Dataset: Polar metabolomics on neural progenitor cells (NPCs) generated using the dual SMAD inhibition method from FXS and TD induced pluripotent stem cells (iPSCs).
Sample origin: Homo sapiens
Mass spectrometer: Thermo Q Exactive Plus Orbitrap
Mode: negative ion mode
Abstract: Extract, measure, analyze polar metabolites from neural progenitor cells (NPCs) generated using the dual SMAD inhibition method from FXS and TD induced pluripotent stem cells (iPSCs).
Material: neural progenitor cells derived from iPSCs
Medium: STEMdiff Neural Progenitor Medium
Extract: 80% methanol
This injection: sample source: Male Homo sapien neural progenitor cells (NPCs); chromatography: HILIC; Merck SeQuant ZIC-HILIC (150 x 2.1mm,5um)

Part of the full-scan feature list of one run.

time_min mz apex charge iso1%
0.95 256.095 1.6e5 - -
0.95 238.084 1.6e5 - -
0.95 294.111 1.6e5 - -
0.95 126.066 1.6e5 - -
0.95 192.041 1.6e5 - -
0.95 199.098 1.5e5 - -
0.95 201.041 1.5e5 - -
0.95 195.067 1.5e5 - -
0.95 273.111 1.5e5 - -
0.95 110.071 1.5e5 - -
0.95 174.086 1.5e5 - -
0.95 124.039 1.4e5 - -
1.07 94.003 1.1e6 - -
1.07 117.020 4.8e5 - -
1.07 115.014 4.0e5 - -
1.07 100.998 3.3e5 - -
1.07 164.057 1.5e5 - -
1.07 174.041 1.5e5 - -
1.09 76.003 5.2e5 - -
1.09 137.046 4.4e5 - -
1.09 84.019 3.4e5 - -
1.09 76.987 3.4e5 - -
1.09 79.029 3.3e5 - -
1.09 148.062 3.3e5 - -
1.09 109.003 2.6e5 - -
1.09 129.029 1.5e5 - -
1.09 192.088 1.4e5 - -
1.12 132.029 2.5e5 - -
1.19 220.084 1.5e5 - -
1.24 134.046 1.9e5 - -
1.24 162.959 1.7e5 - -
1.24 96.968 1.5e5 - -
1.31 117.020 4.2e5 - -
1.31 91.039 1.7e5 - -
1.40 100.998 1.0e6 - -
1.40 117.020 4.3e5 - -
1.40 85.003 2.1e5 - -
1.40 132.029 1.7e5 - -
1.62 76.003 6.5e5 - -
1.62 100.998 5.7e5 - -
1.62 76.987 5.7e5 - -
1.62 106.036 2.8e5 - -
1.62 214.109 2.2e5 - -
1.62 102.055 1.7e5 - -
1.62 101.982 1.5e5 - -
1.62 204.052 1.4e5 - -
1.72 107.049 3.0e5 - -
1.74 100.998 4.4e5 - -
1.74 178.072 3.8e5 - -
1.74 106.043 2.7e5 - -
1.74 160.070 2.6e5 - -
1.74 142.061 2.5e5 - -
1.74 131.043 2.5e5 - -
1.74 206.068 2.5e5 - -
1.74 134.046 2.5e5 - -
1.74 220.084 2.4e5 - -
1.74 194.056 2.1e5 - -
1.74 156.041 2.0e5 - -
1.74 209.067 2.0e5 - -
1.74 129.029 2.0e5 - -
1.74 186.041 1.8e5 - -
1.74 109.051 1.7e5 - -
1.74 192.088 1.7e5 - -
1.74 127.014 1.7e5 - -
1.74 179.093 1.7e5 - -
1.74 176.093 1.6e5 - -
1.74 195.052 1.6e5 - -
1.74 192.041 1.5e5 - -
1.74 181.072 1.5e5 - -
1.76 137.046 5.5e5 - -
1.76 106.036 2.8e5 - -
1.76 182.056 2.3e5 - -
1.76 106.043 2.0e5 - -
1.76 148.070 1.8e5 - -
1.81 771.519 4.1e5 - -
1.81 745.504 4.0e5 - -
1.81 799.551 3.6e5 - -
1.84 747.520 4.9e5 - -
1.84 810.530 1.9e5 - -
1.86 786.530 1.2e6 1 48
1.86 117.019 1.2e6 - -
1.86 887.566 1.1e6 1 44
1.86 885.551 1.0e6 1 57
1.86 861.551 5.9e5 1 46
1.86 109.003 5.5e5 - -
1.86 182.046 4.5e5 - -
1.86 132.029 4.4e5 - -
1.86 79.029 3.7e5 - -
1.86 119.035 3.6e5 - -
1.86 760.514 3.5e5 1 43
1.86 121.003 3.3e5 - -
1.86 155.045 3.3e5 - -
1.86 812.546 3.1e5 1 65
1.86 883.536 2.9e5 - -
1.86 85.003 2.7e5 - -
1.86 147.055 2.5e5 - -
1.86 814.561 2.5e5 - -
1.86 112.003 2.4e5 - -
1.86 217.084 2.4e5 - -
1.86 859.535 2.4e5 1 55
